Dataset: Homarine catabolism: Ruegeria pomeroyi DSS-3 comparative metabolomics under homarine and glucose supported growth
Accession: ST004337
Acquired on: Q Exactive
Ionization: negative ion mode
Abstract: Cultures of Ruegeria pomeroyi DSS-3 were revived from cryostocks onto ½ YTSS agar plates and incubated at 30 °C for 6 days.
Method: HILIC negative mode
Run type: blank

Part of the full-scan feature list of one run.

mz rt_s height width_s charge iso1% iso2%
141.0005 399 8.8e4 58 - - -
118.0399 400 3.6e5 4 - - -
147.0666 400 3.5e5 4 - - -
150.0663 400 3.0e5 6 - - -
175.0618 400 2.8e5 6 - - -
171.0668 400 2.8e5 4 - - -
159.0667 400 2.7e5 4 - - -
135.0665 400 2.6e5 4 - - -
124.0505 400 2.3e5 4 - - -
157.0510 400 2.2e5 7 - - -
138.0662 400 2.1e5 4 - - -
177.0774 400 1.9e5 7 - - -
189.0775 400 1.7e5 4 - - -
172.0620 400 1.7e5 5 - - -
133.0396 400 1.6e5 7 - - -
161.0460 400 1.5e5 5 - - -
161.0823 400 1.4e5 6 - - -
164.0456 400 1.3e5 4 - - -
198.0778 400 1.2e5 9 - - -
90.0085 400 1.2e5 4 - - -
216.0884 400 1.2e5 3 - - -
187.0618 400 1.1e5 9 - - -
190.0729 400 1.1e5 4 - - -
160.0507 400 1.1e5 7 - - -
93.0081 400 1.1e5 6 - - -
150.0298 400 1.1e5 7 - - -
135.0553 400 1.0e5 5 - - -
146.0350 400 9.6e4 3 - - -
156.9955 400 9.3e4 8 - - -
162.0776 400 8.7e4 21 - - -
164.0821 400 8.0e4 5 - - -
61.0162 400 8.0e4 11 - - -
138.0298 400 5.4e4 5 - - -
61.0265 401 3.7e4 15 - - -
258.9212 402 4.1e4 11 - - -
194.9053 403 2.2e5 118 - - -
122.9664 403 4.4e4 80 - - -
115.0025 403 3.7e4 7 - - -
234.9213 404 4.6e4 20 - - -
117.0182 404 4.3e4 16 - - -
128.0091 405 4.4e4 51 - - -
61.0168 406 7.1e4 19 - - -
311.9019 406 3.8e4 19 - - -
195.9053 407 4.2e4 31 - - -
76.0109 408 3.9e4 20 - - -
171.1018 409 3.9e4 10 - - -
100.9844 411 1.1e5 167 - - -
61.0359 411 6.0e4 9 - - -
159.0295 411 3.2e4 7 - - -
133.0509 412 3.3e5 4 - - -
121.0508 412 2.9e5 6 - - -
130.0400 412 2.7e5 5 - - -
163.0616 412 2.6e5 4 - - -
157.0510 412 2.5e5 4 - - -
147.0666 412 2.3e5 4 - - -
171.0668 412 2.3e5 8 - - -
66.0085 412 2.1e5 5 - - -
186.0777 412 2.0e5 4 - - -
108.0555 412 1.8e5 4 - - -
162.0664 412 1.5e5 4 - - -
173.0824 412 1.5e5 5 - - -
189.0775 412 1.3e5 5 - - -
135.0666 412 1.3e5 5 - - -
90.0085 412 1.3e5 5 - - -
134.0713 412 1.2e5 5 - - -
146.0714 412 1.2e5 6 - - -
97.0395 412 1.1e5 10 - - -
172.0620 412 1.0e5 5 - - -
173.0459 412 9.2e4 9 - - -
165.0773 412 9.1e4 5 - - -
202.0728 412 8.2e4 4 - - -
119.0603 412 8.0e4 27 - - -
107.0368 412 7.6e4 5 - - -
225.0890 412 7.4e4 6 - - -
196.0621 412 7.3e4 8 - - -
201.0774 412 6.7e4 3 - - -
146.0350 412 6.6e4 5 - - -
174.0776 412 6.5e4 13 - - -
133.0590 412 6.3e4 6 - - -
140.0455 412 6.3e4 6 - - -
183.0667 412 6.2e4 4 - - -
84.0190 412 6.2e4 13 - - -
210.0781 412 6.1e4 5 - - -
61.0042 412 5.0e4 14 - - -
160.0620 412 4.9e4 8 - - -
228.0886 412 4.5e4 4 - - -
191.0933 412 4.3e4 7 - - -
132.0192 412 4.3e4 6 - - -
336.8986 412 4.1e4 25 - - -
61.0268 412 3.9e4 10 - - -
72.9918 412 3.8e4 8 - - -
94.0286 412 3.6e4 16 - - -
61.0259 412 3.4e4 7 - - -
208.9341 413 5.1e4 14 - - -
89.0132 413 4.4e4 6 - - -
135.9699 415 3.5e4 11 - - -
366.0349 416 3.9e4 25 - - -
206.0464 418 4.9e4 9 - - -
117.0910 418 4.0e4 23 - - -
136.9357 418 3.3e4 7 - - -
234.9321 419 5.2e4 73 - - -
80.9156 419 4.8e4 20 - - -
311.9018 419 3.2e4 21 - - -
226.8620 421 4.4e4 36 - - -
61.0269 421 3.8e4 8 - - -
144.9745 421 3.4e4 11 - - -
123.9008 422 4.9e4 16 - - -
61.0050 422 3.3e4 16 - - -
160.0619 422 3.3e4 4 - - -
144.0557 423 1.2e5 7 - - -
162.0777 423 9.3e4 8 - - -
213.0891 423 6.7e4 8 - - -
185.0824 423 6.1e4 15 - - -
114.9347 423 3.1e4 8 - - -
158.0715 424 3.5e4 10 - - -
126.9969 425 1.7e5 8 - - -
100.9449 426 1.5e5 139 - - -
169.0974 426 9.0e4 110 - - -
121.0032 426 3.7e4 19 - - -
96.9762 427 3.0e5 31 - - -
61.0010 427 1.7e5 5 - - -
61.0169 428 7.8e4 18 - - -
76.9868 428 6.5e4 10 - - -
123.0552 429 3.5e5 4 - - -
98.0235 429 3.5e5 4 - - -
72.9918 429 3.3e5 4 - - -
147.0666 429 3.2e5 4 - - -
118.0399 429 3.2e5 5 - - -
175.0617 429 3.2e5 4 - - -
65.9973 429 3.0e5 5 - - -
125.0345 429 2.8e5 4 - - -
84.0191 429 2.7e5 6 - - -
111.0188 429 2.7e5 4 - - -
159.0668 429 2.7e5 5 - - -
171.0668 429 2.5e5 5 - - -
138.0662 429 2.4e5 4 - - -
149.0459 429 2.4e5 4 - - -
99.0188 429 2.2e5 5 - - -
162.0664 429 2.1e5 4 - - -
177.0773 429 2.1e5 4 - - -
152.0456 429 2.1e5 4 - - -
69.0081 429 2.1e5 4 - - -
134.0713 429 2.0e5 6 - - -
113.0345 429 2.0e5 5 - - -
137.0346 429 2.0e5 4 - - -
96.0078 429 1.9e5 4 - - -
139.0503 429 1.9e5 5 - - -
164.0457 429 1.9e5 4 - - -
161.0459 429 1.9e5 5 - - -
114.0184 429 1.9e5 4 - - -
140.0455 429 1.8e5 4 - - -
111.0552 429 1.8e5 4 - - -
108.0555 429 1.8e5 4 - - -
67.0289 429 1.7e5 4 - - -
151.0616 429 1.6e5 4 - - -
202.0727 429 1.6e5 4 - - -
190.0728 429 1.5e5 4 - - -
127.0501 429 1.5e5 5 - - -
96.9588 429 1.5e5 4 - - -
98.0347 429 1.4e5 4 - - -
138.0299 429 1.4e5 5 - - -
94.0285 429 1.4e5 3 - - -
150.0299 429 1.4e5 4 - - -
189.0774 429 1.4e5 4 - - -
87.0075 429 1.3e5 4 - - -
178.0613 429 1.3e5 5 - - -
88.9868 429 1.3e5 7 - - -
126.0297 429 1.3e5 4 - - -
112.0140 429 1.3e5 4 - - -
100.0028 429 1.2e5 6 - - -
173.0824 429 1.2e5 6 - - -
93.0082 429 1.2e5 5 - - -
133.0396 429 1.2e5 4 - - -
85.9983 429 1.1e5 5 - - -
191.0568 429 1.1e5 4 - - -
187.0617 429 1.1e5 5 - - -
96.0554 429 1.1e5 5 - - -
172.0620 429 1.1e5 6 - - -
173.0460 429 1.0e5 4 - - -
135.0553 429 9.4e4 4 - - -
216.0886 429 9.4e4 4 - - -
198.0779 429 9.2e4 12 - - -
146.0350 429 9.2e4 4 - - -
193.0723 429 9.1e4 5 - - -
174.0775 429 8.8e4 4 - - -
120.0192 429 8.5e4 7 - - -
87.0187 429 8.5e4 6 - - -
160.0507 429 8.4e4 4 - - -
135.0302 429 8.0e4 8 - - -
116.0342 429 7.9e4 5 - - -
225.0890 429 7.8e4 9 - - -
123.0188 429 7.8e4 7 - - -
119.0239 429 7.7e4 14 - - -
184.0621 429 7.2e4 15 - - -
200.0937 429 7.0e4 5 - - -
153.0296 429 7.0e4 7 - - -
164.0820 429 6.8e4 3 - - -
85.0394 429 6.7e4 4 - - -
129.0294 429 6.5e4 3 - - -
71.0126 429 6.0e4 13 - - -
228.0885 429 5.9e4 3 - - -
203.0933 429 5.1e4 13 - - -
158.0462 429 5.0e4 10 - - -
63.9912 429 4.0e4 6 - - -
206.0464 431 4.5e4 29 - - -
248.0797 432 3.8e4 16 - - -
188.9387 432 3.6e4 23 - - -
228.9316 432 3.2e4 28 - - -
162.9592 433 4.2e4 50 - - -
89.0133 434 6.2e4 6 - - -
156.0558 434 4.0e4 12 - - -
123.9006 435 3.9e4 6 - - -
121.0283 436 7.8e4 101 - - -
258.9211 437 3.3e4 33 - - -
165.0185 440 9.0e4 66 - - -
61.0166 442 7.4e4 7 - - -
115.0326 442 6.2e4 16 - - -
214.0814 443 1.1e5 8 - - -
84.9894 445 4.2e4 53 - - -
258.0806 446 3.3e4 21 - - -
115.0389 448 6.4e4 52 - - -
133.0397 449 6.0e4 15 - - -
156.9956 449 5.5e4 15 - - -
228.0695 449 3.6e4 22 - - -
138.0298 449 3.5e4 4 - - -
120.0192 449 3.4e4 20 - - -
203.0931 449 3.3e4 10 - - -
144.9745 449 3.2e4 20 - - -
140.9850 450 1.2e5 39 - - -
218.9630 450 5.2e4 47 - - -
71.0126 450 3.5e4 12 - - -
256.0859 451 8.9e4 26 - - -
146.9649 451 5.4e4 18 - - -
160.0507 451 5.0e4 19 - - -
139.0503 451 3.3e4 6 - - -
338.1974 451 3.2e4 9 - - -
128.0342 452 3.1e5 14 - - -
325.0279 453 7.0e4 12 - - -
159.0289 454 1.2e5 19 - - -
61.0257 454 3.5e4 22 - - -
61.0166 455 6.8e4 10 - - -
94.0286 455 4.4e4 13 - - -
103.0388 455 3.7e4 52 - - -
76.9868 455 3.7e4 10 - - -
126.0297 455 3.5e4 18 - - -
129.0012 455 3.3e4 12 - - -
95.9827 455 8.1e4 4 - - -
61.0152 455 7.3e4 18 - - -
126.9039 455 4.4e4 36 - - -
336.8984 455 3.7e4 38 - - -
131.0833 457 2.4e5 9 - - -
173.0824 457 1.2e5 7 - - -
213.0891 457 4.8e4 7 - - -
211.9753 457 4.2e4 5 - - -
156.0558 457 4.2e4 17 - - -
162.0776 457 3.9e4 9 - - -
131.0353 457 2.2e5 6 - - -
163.0616 457 2.2e5 6 - - -
133.0509 457 2.0e5 6 - - -
175.0617 457 1.4e5 4 - - -
124.9903 457 1.1e5 12 - - -
128.9928 457 8.7e4 14 - - -
144.0557 457 8.3e4 12 - - -
119.0239 457 7.3e4 18 - - -
300.9632 457 6.9e4 13 - - -
161.0824 457 6.2e4 15 - - -
210.0781 457 5.2e4 31 - - -
108.9864 457 5.1e4 7 - - -
140.0455 457 4.7e4 8 - - -
135.9700 457 3.3e4 21 - - -
184.0619 457 3.2e4 12 - - -
94.0034 457 3.2e4 18 - - -
170.9961 459 9.3e4 18 - - -
95.9827 459 9.1e4 5 - - -
79.9561 459 5.9e4 13 - - -
234.9213 459 5.8e4 20 - - -
123.9009 459 5.4e4 24 - - -
178.9961 459 4.2e4 16 - - -
146.0450 459 3.7e4 9 - - -
137.9856 460 5.3e4 7 - - -
76.0109 460 4.0e4 51 - - -
174.9539 461 2.2e5 60 - - -
129.0546 461 3.6e4 27 - - -
82.9529 462 4.0e4 57 - - -
173.9567 463 3.3e5 63 1 20 -
311.9016 464 4.5e4 23 - - -
88.9868 464 3.4e4 16 - - -
366.0351 464 3.2e4 11 - - -
233.9238 465 8.8e4 17 - - -
194.9392 466 1.7e5 105 - - -
313.9310 466 1.1e5 29 - - -
95.9749 466 8.2e4 22 - - -
128.0090 466 5.1e4 22 - - -
310.9020 467 1.9e5 32 - - -
156.9432 467 8.6e4 22 - - -
286.9119 467 4.9e4 16 - - -
146.9649 467 3.5e4 5 - - -
272.8833 467 3.4e4 35 - - -
164.0344 468 7.5e4 37 - - -
474.2862 468 3.2e4 7 - - -
292.8915 469 1.5e5 17 - - -
155.9460 469 1.3e5 34 - - -
184.0851 469 8.3e4 12 - - -
195.9052 469 3.8e4 37 - - -
91.0208 470 8.6e4 99 - - -
206.0464 470 5.4e4 12 - - -
120.0556 471 3.3e5 7 - - -
131.0353 471 2.7e5 4 - - -
171.0668 471 2.5e5 10 - - -
121.0508 471 2.5e5 12 - - -
130.0399 471 2.3e5 7 - - -
159.0667 471 2.0e5 5 - - -
90.0086 471 1.4e5 5 - - -
162.0664 471 1.3e5 5 - - -
198.0781 471 1.1e5 6 - - -
121.0396 471 1.1e5 5 - - -
116.0243 471 9.3e4 6 - - -
216.0884 471 8.7e4 7 - - -
187.0617 471 8.6e4 13 - - -
146.0350 471 7.6e4 20 - - -
93.0082 471 7.5e4 7 - - -
185.0823 471 7.3e4 4 - - -
161.0825 471 7.0e4 7 - - -
119.0602 471 6.9e4 6 - - -
162.0776 471 6.8e4 9 - - -
183.0669 471 6.5e4 27 - - -
122.0844 471 6.0e4 12 - - -
200.0937 471 5.2e4 8 - - -
110.0429 471 4.9e4 18 - - -
196.0625 471 4.2e4 7 - - -
150.0298 471 4.1e4 7 - - -
72.9918 471 3.7e4 37 - - -
134.0349 472 2.4e5 15 - - -
122.0348 472 1.3e5 10 - - -
134.9720 472 5.2e4 28 - - -
85.0395 472 4.4e4 8 - - -
242.1035 472 3.6e4 6 - - -
77.9684 473 1.1e5 80 - - -
84.0271 473 3.5e4 8 - - -
129.0294 473 3.4e4 12 - - -
156.9956 473 4.4e4 11 - - -
61.0270 473 3.9e4 10 - - -
226.8537 474 5.4e4 29 - - -
117.0181 474 5.1e4 17 - - -
66.0085 476 1.7e5 9 - - -
410.8366 476 1.0e5 7 - - -
408.8388 476 9.2e4 9 - - -
152.0456 476 4.4e4 12 - - -
164.0820 476 4.2e4 7 - - -
164.0457 476 3.8e4 5 - - -
333.8590 477 9.1e4 11 - - -
161.0456 477 4.7e4 10 - - -
120.9082 477 3.4e4 9 - - -
314.8489 478 4.1e4 5 - - -
256.0858 478 3.3e4 6 - - -
85.9983 478 3.2e4 9 - - -
113.0345 479 4.1e4 39 - - -
88.9868 479 3.2e4 10 - - -
214.0805 480 1.3e5 34 - - -
331.8610 480 1.0e5 9 - - -
206.1009 480 5.6e4 12 - - -
61.0167 482 1.2e5 17 - - -
63.9994 482 6.6e4 28 - - -
61.0040 483 6.7e4 21 - - -
226.8497 484 7.1e4 45 - - -
167.8507 484 5.1e4 14 - - -
116.0341 484 3.8e4 6 - - -
184.8222 485 2.6e5 29 - - -
305.6792 485 2.4e5 39 - - -
220.8936 485 1.5e5 26 - - -
292.0046 485 5.6e4 12 - - -
354.8775 486 1.3e5 23 - - -
115.0054 486 6.7e4 47 - - -
220.7665 486 6.0e4 30 - - -
157.0115 486 4.7e4 8 - - -
256.8788 487 1.3e5 37 - - -
158.8441 487 8.8e4 17 - - -
117.0909 487 7.3e4 20 - - -
290.0068 487 6.7e4 40 - - -
218.8956 488 3.2e5 26 - - -
180.8263 488 2.7e5 31 - - -
128.0091 488 4.3e4 6 - - -
358.8733 489 3.3e5 23 - - -
160.8421 490 1.5e5 22 - - -
165.0185 490 6.1e4 9 - - -
179.8436 490 4.0e4 9 - - -
356.8754 491 3.2e5 25 - - -
214.0808 491 1.4e5 7 - - -
376.8663 491 1.2e5 18 - - -
115.0387 491 4.6e4 14 - - -
61.0007 492 3.0e5 24 - - -
301.6831 492 2.9e5 39 - - -
180.8413 492 2.7e5 23 - - -
178.8434 492 2.5e5 23 - - -
374.8685 492 1.2e5 18 - - -
61.1154 493 1.5e5 33 - - -
61.0148 493 9.3e4 37 - - -
302.6824 493 7.7e4 35 - - -
262.7385 493 3.6e4 8 - - -
118.0399 494 2.4e5 18 - - -
